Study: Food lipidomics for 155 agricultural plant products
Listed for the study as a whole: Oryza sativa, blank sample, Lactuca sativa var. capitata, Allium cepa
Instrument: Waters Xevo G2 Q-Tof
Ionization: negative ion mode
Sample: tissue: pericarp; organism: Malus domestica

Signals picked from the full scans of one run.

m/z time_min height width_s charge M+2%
945.625 4.82 2.7e2 3 - -
949.674 4.83 5.0e2 3 - -
845.595 4.83 2.8e2 3 - -
795.584 4.83 2.6e2 2 - -
826.542 4.83 2.6e2 3 - -
995.482 4.83 1.9e2 3 - -
732.456 4.83 1.5e2 2 - -
134.894 4.83 1.3e2 7 - -
797.590 4.83 1.1e2 3 - -
774.571 4.83 5.8e2 2 - -
661.495 4.83 3.6e2 2 - -
944.585 4.83 2.4e2 2 - -
817.559 4.83 1.7e2 2 - -
794.565 4.84 3.5e2 3 - -
758.572 4.84 2.5e2 3 - -
670.453 4.84 1.0e2 3 - -
847.573 4.85 5.1e2 3 - -
803.571 4.85 4.5e2 3 - -
829.578 4.85 3.2e2 2 - -
794.583 4.85 3.0e2 4 - -
948.653 4.85 4.2e2 2 - -
827.564 4.85 3.7e2 2 - -
743.529 4.85 3.4e2 3 - -
807.533 4.85 3.0e2 1 - -
1034.658 4.85 2.6e2 2 - -
742.541 4.85 2.2e2 2 - -
857.617 4.85 2.0e2 1 - -
136.048 4.85 1.5e2 2 - -
443.388 4.86 2.8e2 2 - -
832.569 4.86 2.6e2 2 - -
195.810 4.86 2.3e2 4 - -
670.463 4.86 1.9e2 2 - -
1017.680 4.86 5.6e2 3 - -
481.425 4.86 2.4e2 1 - -
781.593 4.86 1.3e2 3 - -
669.458 4.86 1.2e2 1 - -
954.662 4.86 1.2e2 2 - -
815.566 4.86 3.8e2 1 - -
299.195 4.86 3.1e2 4 - -
870.550 4.87 5.3e2 3 - -
